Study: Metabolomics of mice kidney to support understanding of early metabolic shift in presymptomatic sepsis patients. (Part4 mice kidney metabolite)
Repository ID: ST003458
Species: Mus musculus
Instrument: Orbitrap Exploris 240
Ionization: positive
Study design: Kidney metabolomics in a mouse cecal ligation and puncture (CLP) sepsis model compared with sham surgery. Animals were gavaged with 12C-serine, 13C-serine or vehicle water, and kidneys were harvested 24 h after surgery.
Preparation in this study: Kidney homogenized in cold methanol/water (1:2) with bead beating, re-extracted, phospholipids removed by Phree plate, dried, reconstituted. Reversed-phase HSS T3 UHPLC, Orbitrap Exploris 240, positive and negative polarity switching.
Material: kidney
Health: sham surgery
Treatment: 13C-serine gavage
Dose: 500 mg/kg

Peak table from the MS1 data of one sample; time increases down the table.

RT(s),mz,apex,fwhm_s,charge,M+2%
428,297.158,6.5e5,4,-,-
428,529.300,6.4e5,2,-,-
428,280.238,5.1e5,3,-,-
428,745.577,4.5e5,3,3,-
428,894.693,4.4e5,3,-,-
428,746.079,4.2e5,3,-,-
428,971.523,3.7e5,5,-,-
428,895.092,3.1e5,4,-,-
428,647.516,2.9e5,3,-,-
428,894.491,2.8e5,3,-,-
428,821.207,2.7e5,3,-,-
428,184.133,2.3e5,3,-,-
428,427.114,1.6e5,3,-,-
428,157.086,1.1e5,4,-,-
429,555.354,7.0e5,3,2,-
429,219.138,6.8e5,3,-,-
429,745.744,6.6e5,3,2,-
429,335.134,5.1e5,4,-,-
429,373.090,4.6e5,3,-,-
429,301.162,4.4e5,3,-,-
429,229.143,4.4e5,4,-,-
429,269.136,3.1e5,3,-,-
429,128.107,1.9e5,10,-,-
429,750.293,1.9e5,7,3,-
429,628.357,1.7e5,3,-,-
429,804.571,1.2e5,6,-,-
429,229.227,8.4e5,3,-,-
429,366.176,5.8e5,3,-,-
429,638.691,5.0e5,3,3,-
429,764.744,4.7e5,3,-,-
429,241.141,4.1e5,4,-,-
429,740.411,3.6e5,3,-,-
429,697.899,3.6e5,3,-,-
429,128.071,1.2e5,48,-,-
430,577.367,7.5e5,3,-,-
430,107.085,4.4e5,6,-,-
430,169.122,4.1e5,5,-,-
430,321.131,3.7e5,3,-,-
430,830.457,3.0e5,3,-,-
430,830.656,2.5e5,3,-,-
430,864.134,2.4e5,3,-,-
430,186.149,2.4e5,3,-,-
430,81.070,2.3e5,6,-,-
430,830.258,2.0e5,3,2,-
430,688.472,1.9e5,3,-,-
430,113.096,1.5e5,15,-,-
430,97.065,1.5e5,43,-,-
430,119.085,1.1e5,4,-,-
431,834.442,1.2e6,3,2,-
431,647.598,7.3e5,3,2,-
431,599.381,6.5e5,3,-,-
431,556.630,6.1e5,3,-,-
431,223.130,5.6e5,5,-,-
431,863.467,3.8e5,4,2,-
431,163.075,2.5e5,5,-,-
431,845.435,1.9e5,3,-,-
431,168.138,1.8e5,4,-,-
431,191.104,1.7e5,3,-,-
431,141.102,1.2e5,34,-,-
431,701.402,9.4e5,3,2,-
431,647.849,9.2e5,3,-,-
431,710.888,4.3e5,4,-,-
431,736.391,3.6e5,3,2,-
431,790.321,2.6e5,3,-,-
431,823.838,1.9e5,3,-,-
431,179.064,1.2e5,3,-,-
432,344.254,6.8e5,3,-,-
432,789.985,6.0e5,3,-,-
432,677.366,6.0e5,3,1,-
432,789.873,5.5e5,3,-,-
432,711.087,5.4e5,3,-,-
432,710.988,5.1e5,4,-,-
432,701.152,5.0e5,3,2,-
432,789.761,5.0e5,3,3,-
432,621.393,4.7e5,3,2,-
432,711.188,4.1e5,3,-,-
432,790.209,3.4e5,4,-,-
432,699.350,3.4e5,3,-,-
432,366.236,3.0e5,3,-,-
432,711.289,2.8e5,3,-,-
432,888.485,2.1e5,3,-,-
433,588.830,6.7e5,3,2,-
433,273.167,5.4e5,5,-,-
433,687.365,4.2e5,3,-,-
433,643.407,4.2e5,3,-,-
433,727.880,3.7e5,2,-,-
433,970.169,2.8e5,3,3,-
433,905.167,2.6e5,3,-,-
433,857.988,2.2e5,4,-,-
433,858.238,1.6e5,3,-,-
433,175.133,1.5e5,3,-,-
433,792.313,1.5e5,3,-,-
433,197.117,1.4e5,21,-,-
433,733.172,9.2e4,4,-,-
433,547.312,9.9e5,3,2,-
433,897.994,7.7e5,3,2,-
433,599.333,6.1e5,3,-,-
433,233.115,3.8e5,3,-,-
433,117.091,3.4e5,5,-,-
433,749.425,3.3e5,3,3,-
433,665.420,3.3e5,3,-,-
433,687.617,3.1e5,3,-,-
433,756.630,3.1e5,5,-,-
433,756.432,2.4e5,3,-,-
433,207.159,2.2e5,6,-,-
433,207.099,1.3e5,7,-,-
433,99.080,1.2e5,9,-,-
433,215.128,1.2e5,7,-,-
434,782.513,8.1e5,3,-,-
434,782.614,6.8e5,3,-,-
434,782.813,5.0e5,3,-,-
434,782.713,3.5e5,3,-,-
434,751.652,3.1e5,3,-,-
434,849.013,2.4e5,3,-,-
434,180.102,1.5e5,11,-,-
434,869.899,1.4e5,3,-,-
434,196.169,1.0e5,8,-,-
435,199.094,9.2e5,3,-,-
435,332.197,7.1e5,3,-,-
435,127.015,6.2e5,3,-,-
435,782.414,3.4e5,4,2,-
435,101.060,3.3e5,9,-,-
435,98.984,2.9e5,3,-,-
435,742.889,1.7e5,4,-,-
435,235.154,1.6e5,3,-,-
435,131.107,1.6e5,3,-,-
435,388.254,9.9e4,5,-,-
435,356.254,1.9e5,3,-,-
435,181.122,1.5e5,20,-,-
436,791.670,1.0e6,3,2,-
436,613.429,1.0e6,3,-,-
436,603.670,9.8e5,3,3,-
436,669.112,6.5e5,3,-,-
436,905.504,6.5e5,3,-,-
436,791.419,6.3e5,3,2,-
436,669.362,5.9e5,3,-,-
436,181.071,5.3e5,3,-,-
436,336.165,4.3e5,3,-,-
436,189.037,4.3e5,3,-,-
436,201.089,3.3e5,3,-,-
436,876.257,3.1e5,3,-,-
436,906.005,2.8e5,4,-,-
436,193.122,2.3e5,5,-,-
437,88.021,1.1e6,3,-,-
437,151.112,9.0e5,3,-,-
437,179.107,8.6e5,4,-,-
437,223.130,6.7e5,3,-,-
437,133.101,6.6e5,3,-,-
437,179.961,6.0e5,3,-,-
437,93.070,4.9e5,3,-,-
437,202.144,4.8e5,3,-,-
437,163.060,4.7e5,3,-,-
437,225.018,4.0e5,3,-,-
437,776.305,3.9e5,7,-,-
437,776.148,3.2e5,5,-,-
437,142.123,2.7e5,3,-,-
437,133.065,2.5e5,3,-,-
437,200.107,2.1e5,4,-,-
437,200.128,1.5e5,5,-,-
437,173.961,1.1e5,11,-,-
437,225.043,6.0e5,3,-,-
437,189.112,5.7e5,3,-,-
437,171.102,5.6e5,3,-,-
437,203.128,5.1e5,3,-,-
437,690.870,4.5e5,3,-,-
437,691.120,4.3e5,3,-,-
437,183.102,4.0e5,17,-,-
437,123.117,3.8e5,10,-,-
437,867.516,3.6e5,4,-,-
437,776.096,3.5e5,5,-,-
437,776.043,3.4e5,3,-,-
437,737.541,2.9e5,5,-,-
437,217.143,2.6e5,3,-,-
437,737.492,2.2e5,3,-,-
437,737.591,2.2e5,7,-,-
437,168.138,2.0e5,3,-,-
438,819.324,5.2e5,7,-,-
438,149.060,4.5e5,3,-,-
438,819.213,4.5e5,3,-,-
438,651.352,3.9e5,3,-,-
438,819.156,3.2e5,5,3,-
438,737.440,3.1e5,3,-,-
438,867.456,2.9e5,4,1,-
438,776.411,2.8e5,7,-,-
438,626.867,2.6e5,3,-,-
438,867.400,2.3e5,3,-,-
438,188.128,1.2e5,3,-,-
438,179.064,1.1e5,7,-,-
439,776.202,6.4e5,3,-,-
439,776.253,4.1e5,5,-,-
439,195.138,4.0e5,8,-,-
439,226.191,3.8e5,3,-,-
439,819.379,3.4e5,4,-,-
439,737.391,2.9e5,3,-,-
439,776.571,1.7e5,6,-,-
439,143.107,1.2e5,11,-,-
439,119.085,1.1e5,5,-,-
439,155.107,8.5e5,5,-,-
439,185.115,8.5e5,3,-,-
439,83.085,6.2e5,3,-,-
439,195.099,5.6e5,3,-,-
439,173.117,4.1e5,5,-,-
439,154.123,3.2e5,3,-,-
439,867.636,3.1e5,3,-,-
439,137.096,2.1e5,7,-,-
439,187.133,2.0e5,3,-,-
439,808.812,1.7e5,5,-,-
440,380.252,1.1e6,3,-,-
440,819.596,2.0e5,3,-,-
440,640.394,1.6e5,4,-,-
440,297.204,1.2e5,11,-,-
441,213.160,2.5e5,3,-,-
441,213.112,1.7e5,3,-,-
441,129.091,7.6e5,3,-,-
441,645.372,6.4e5,3,-,-
442,198.149,1.1e6,3,-,-
442,187.126,1.5e5,313,-,-
443,177.127,7.7e5,3,-,-
443,745.392,3.0e5,3,-,-
443,213.149,2.5e5,15,-,-
443,87.044,2.0e5,5,-,-
443,227.212,5.2e5,3,-,-
443,737.496,4.4e5,3,-,-
443,341.244,4.4e5,3,-,-
443,85.065,4.2e5,5,-,-
443,779.040,3.3e5,6,-,-
443,792.752,2.7e5,4,-,-
443,133.086,1.8e5,5,-,-
444,183.138,1.2e6,3,-,-
444,95.085,1.0e6,3,-,-
444,265.070,9.1e5,3,-,-
444,201.149,6.9e5,3,-,-
444,334.178,5.7e5,3,-,-
444,165.127,5.5e5,3,-,-
444,119.085,4.9e5,3,-,-
444,113.096,4.0e5,3,-,-
444,761.620,3.9e5,4,3,-
444,289.212,1.0e6,2,-,-
444,761.843,5.1e5,5,-,-
444,225.043,4.4e5,3,-,-
444,758.304,4.3e5,3,-,-
444,857.075,3.1e5,3,-,-
444,111.092,2.1e5,47,-,-
445,123.080,1.9e5,31,-,-
445,279.159,1.6e5,9,-,-
446,663.759,8.5e5,2,-,-
446,856.822,6.9e5,3,-,-
446,829.699,5.2e5,3,-,-
447,778.074,5.1e5,3,-,-
447,277.128,3.2e5,3,-,-
447,814.690,1.1e6,3,-,-
447,652.155,1.0e6,3,-,-
447,728.205,9.8e5,3,-,-
447,607.340,9.4e5,3,-,-
447,729.007,8.8e5,3,-,-
447,607.172,8.3e5,3,-,-
447,652.354,8.0e5,5,-,-
447,910.255,6.5e5,2,-,-
447,910.005,3.2e5,3,-,-
448,815.445,5.1e5,3,-,-
448,372.286,4.1e5,3,-,-
449,255.157,5.8e5,3,-,-
450,651.518,1.2e6,3,3,-
450,646.696,1.2e6,3,-,-
450,71.393,1.2e6,3,-,-
450,781.620,1.1e6,3,-,-
450,71.430,1.0e6,3,-,-
450,782.019,9.3e5,3,-,-
450,646.028,8.8e5,3,-,-
450,782.222,7.4e5,5,-,-
450,550.742,4.9e5,3,-,-
450,167.107,4.7e5,5,-,-
450,88.968,2.2e5,52,-,-
452,293.196,4.9e5,3,-,-
452,794.297,2.9e5,5,-,-
452,797.243,3.5e5,5,-,-
453,826.426,2.3e5,5,-,-
454,236.072,1.2e6,3,-,-
454,197.151,6.9e5,3,-,-
454,109.065,5.9e5,3,-,-
455,268.188,9.4e5,3,-,-
455,151.112,3.5e5,5,-,-
455,179.143,2.5e5,5,-,-
455,215.164,2.0e5,5,-,-
455,227.164,1.7e5,10,-,-
456,347.170,1.2e6,3,-,-
456,743.624,7.4e5,3,-,-
456,619.688,7.2e5,3,-,-
456,227.127,2.7e5,11,-,-
456,211.133,2.1e5,11,-,-
456,207.138,7.1e5,3,-,-
456,799.049,6.0e5,3,-,-
456,878.754,5.6e5,3,-,-
456,799.138,4.2e5,3,-,-
456,772.471,3.3e5,3,-,-
456,878.450,2.7e5,3,-,-
456,139.112,1.7e5,8,-,-
457,203.128,1.2e6,3,-,-
457,238.179,4.2e5,5,-,-
457,225.110,4.1e5,3,-,-
457,417.265,3.9e5,3,-,-
457,185.117,3.4e5,13,-,-
457,217.143,3.2e5,6,-,-
458,181.122,9.1e5,3,-,-
458,483.304,7.2e5,3,2,-
458,461.291,6.2e5,3,-,-
458,213.149,2.4e5,9,-,-
458,505.317,8.6e5,3,-,-
458,527.330,7.8e5,3,-,-
459,381.254,1.1e6,3,-,-
459,819.653,1.0e6,3,1,-
459,570.423,9.0e5,3,-,-
459,549.344,6.7e5,3,-,-
459,271.190,2.1e5,6,-,-
459,353.266,2.0e5,7,-,-
460,683.212,1.1e6,3,-,-
460,223.133,8.4e5,3,-,-
460,241.141,7.3e5,3,-,-
460,186.149,5.2e5,5,-,-
460,205.122,3.2e5,3,-,-
460,173.117,2.0e5,3,-,-
460,226.141,1.9e5,7,-,-
460,337.116,8.2e5,3,-,-
460,144.138,6.9e5,2,-,-
460,315.134,6.5e5,3,-,-
460,812.190,3.9e5,3,-,-
460,187.133,3.8e5,3,-,-
460,201.149,3.2e5,7,-,-
460,137.096,2.9e5,9,-,-
460,169.122,2.7e5,21,-,-
460,256.191,2.6e5,4,-,-
460,239.164,2.1e5,6,-,-
461,384.296,1.1e6,4,-,-
461,163.075,1.0e6,3,-,-
461,367.269,8.1e5,4,-,-
461,123.117,2.5e5,12,-,-
461,536.407,2.4e5,3,-,-
461,226.951,2.3e5,13,-,-
461,117.091,2.3e5,3,-,-
461,100.076,1.6e5,3,-,-
462,239.128,3.7e5,3,-,-
462,283.263,1.9e5,5,-,-
462,450.825,1.6e5,7,-,-
463,257.115,8.7e5,3,-,-
463,233.117,3.6e5,3,-,-
463,381.298,2.6e5,11,-,-
463,235.169,2.4e5,3,-,-
463,249.185,2.4e5,4,-,-
463,159.982,1.9e5,11,-,-
463,183.138,1.9e5,4,-,-
464,200.165,4.0e5,3,-,-
464,682.291,2.7e5,7,-,-
464,495.224,1.2e6,3,-,-
464,299.062,9.1e5,4,-,-
464,382.837,2.8e5,83,-,-
465,810.600,1.1e6,3,-,-
465,113.060,9.6e5,4,-,-
465,304.176,8.6e5,3,-,-
465,891.655,7.0e5,3,-,-
465,199.180,3.8e5,5,-,-
465,133.101,2.8e5,3,-,-
465,115.075,2.7e5,6,-,-
466,177.055,1.2e6,3,-,-
466,242.212,9.4e5,3,-,-
466,810.506,8.9e5,4,-,-
466,249.149,8.3e5,6,-,-
466,227.212,7.9e5,3,-,-
466,891.558,7.4e5,3,-,-
466,810.417,7.1e5,4,-,-
466,810.780,6.1e5,3,-,-
466,235.133,5.4e5,7,-,-
466,95.085,5.4e5,5,-,-
466,810.327,4.7e5,3,-,-
466,203.086,4.3e5,7,-,-
466,97.101,3.7e5,3,-,-
466,314.850,3.7e5,92,-,-
466,151.148,2.8e5,5,-,-
466,127.112,4.3e5,3,-,-
467,241.178,9.4e5,3,-,-
467,255.158,5.3e5,7,-,-
467,617.357,4.5e5,4,-,-
467,821.511,3.3e5,3,-,-
467,309.182,2.1e5,3,-,-
468,821.595,3.7e5,7,-,-
468,859.844,2.1e5,5,-,-
468,255.195,2.0e5,14,-,-
468,251.164,1.5e5,32,-,-
469,175.112,8.5e5,3,-,-
469,346.223,7.9e5,3,-,-
469,191.164,6.1e5,3,-,-
469,219.138,3.4e5,5,-,-
469,859.684,2.8e5,4,-,-
469,269.174,2.3e5,20,-,-
469,271.190,1.8e5,3,-,-
470,225.043,9.2e5,3,-,-
470,264.056,6.3e5,3,-,-
470,237.079,5.6e5,3,-,-
470,265.053,4.7e5,3,-,-
470,215.164,3.9e5,5,-,-
470,183.138,3.2e5,6,-,-
